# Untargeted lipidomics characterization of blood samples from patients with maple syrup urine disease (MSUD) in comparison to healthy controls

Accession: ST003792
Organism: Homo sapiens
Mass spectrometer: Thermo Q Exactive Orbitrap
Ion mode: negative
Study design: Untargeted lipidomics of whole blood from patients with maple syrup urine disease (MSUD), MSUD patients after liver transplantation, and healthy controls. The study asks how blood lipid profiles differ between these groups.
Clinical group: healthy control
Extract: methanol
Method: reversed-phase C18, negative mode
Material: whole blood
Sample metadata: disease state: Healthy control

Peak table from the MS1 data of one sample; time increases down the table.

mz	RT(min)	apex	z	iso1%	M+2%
299.0024	0.36	1.1e5	-	-	-
283.0288	0.36	1.1e5	-	-	-
132.0555	0.36	1.1e5	-	-	-
349.2024	0.36	1.0e5	-	-	-
396.9798	0.36	1.0e5	-	-	-
666.3269	0.36	9.4e4	-	-	-
155.0816	0.36	8.5e4	-	-	-
477.2714	0.36	7.1e4	-	-	-
166.0977	0.36	6.7e4	-	-	-
187.1332	0.36	6.4e4	-	-	-
162.0663	0.36	5.8e4	-	-	-
203.0930	0.36	5.8e4	-	-	-
269.1509	0.36	5.4e4	-	-	-
169.0974	0.36	5.3e4	-	-	-
153.0659	0.36	5.3e4	-	-	-
182.0927	0.36	5.0e4	-	-	-
195.1133	0.36	4.1e4	-	-	-
157.0511	0.36	3.9e4	-	-	-
469.2449	0.36	3.6e4	-	-	-
662.2348	0.38	6.2e4	-	-	-
217.1091	0.38	6.0e4	-	-	-
451.2343	0.38	5.4e4	-	-	-
465.1355	0.38	5.3e4	-	-	-
592.2543	0.38	4.1e4	-	-	-
473.2395	0.38	3.6e4	-	-	-
143.1066	0.38	2.6e5	-	-	-
443.2290	0.38	1.6e5	1	25	-
464.3019	0.38	1.1e5	-	-	-
267.1142	0.38	9.3e4	-	-	-
265.1447	0.38	5.1e4	-	-	-
289.1667	0.38	2.6e4	-	-	-
261.1352	0.38	2.6e4	-	-	-
389.1972	0.38	2.5e4	-	-	-
144.0655	0.39	5.8e4	-	-	-
209.1179	0.39	5.5e4	-	-	-
346.9934	0.39	5.4e4	-	-	-
425.2184	0.39	4.9e4	-	-	-
348.0438	0.39	3.8e4	-	-	-
236.1040	0.39	3.2e4	-	-	-
147.0666	0.39	3.1e4	-	-	-
158.0602	0.39	2.7e4	-	-	-
127.0500	0.39	2.6e4	-	-	-
221.1543	0.39	2.5e4	-	-	-
153.0910	0.39	2.5e4	-	-	-
223.1086	0.39	2.3e4	-	-	-
259.0225	0.39	2.1e4	-	-	-
131.0814	0.39	1.8e5	-	-	-
478.1987	0.39	1.2e5	1	41	-
167.0817	0.39	9.8e4	-	-	-
130.0398	0.39	7.3e4	-	-	-
140.0705	0.39	7.2e4	-	-	-
148.0506	0.39	6.9e4	-	-	-
181.0975	0.39	6.8e4	-	-	-
151.0503	0.39	6.2e4	-	-	-
194.0929	0.39	4.6e4	-	-	-
146.0713	0.39	4.5e4	-	-	-
222.1246	0.39	4.3e4	-	-	-
329.1146	0.39	3.9e4	-	-	-
593.2933	0.39	3.5e4	-	-	-
457.2449	0.39	3.4e4	-	-	-
154.0975	0.39	2.7e4	-	-	-
142.0498	0.39	2.5e4	-	-	-
146.0812	0.39	2.3e4	-	-	-
475.2553	0.40	1.2e5	1	27	-
670.3024	0.40	9.7e4	1	33	-
287.1505	0.40	6.0e4	-	-	-
421.2236	0.40	4.5e4	-	-	-
167.1433	0.40	3.1e4	-	-	-
137.0345	0.40	2.7e4	-	-	-
273.1350	0.40	2.1e4	-	-	-
199.1083	0.40	1.8e4	-	-	-
493.2216	0.40	1.8e4	-	-	-
179.0818	0.41	4.2e4	-	-	-
375.2179	0.41	3.7e4	-	-	-
162.8925	0.41	2.8e4	-	-	-
133.0395	0.41	2.4e4	-	-	-
483.2603	0.41	2.3e4	-	-	-
646.2409	0.41	1.8e4	-	-	-
162.0551	0.42	1.9e5	-	-	-
311.2232	0.42	1.9e5	-	-	-
271.1091	0.42	9.1e4	-	-	-
211.1335	0.42	7.6e4	-	-	-
550.2804	0.42	4.8e4	-	-	-
546.2478	0.42	4.4e4	-	-	-
253.0985	0.42	4.1e4	-	-	-
271.9987	0.42	3.3e4	-	-	-
348.9985	0.42	3.3e4	-	-	-
433.2214	0.42	3.1e4	-	-	-
191.1071	0.42	2.6e4	-	-	-
171.0767	0.42	2.3e4	-	-	-
237.1495	0.42	2.3e4	-	-	-
317.1612	0.42	2.0e4	-	-	-
395.2442	0.43	2.2e5	1	24	-
202.0258	0.43	1.5e5	-	-	-
181.1226	0.43	4.4e4	-	-	-
295.1917	0.43	4.0e4	-	-	-
179.1069	0.43	3.2e4	-	-	-
176.9802	0.43	3.0e4	-	-	-
225.1131	0.43	2.7e4	-	-	-
253.1447	0.43	2.6e4	-	-	-
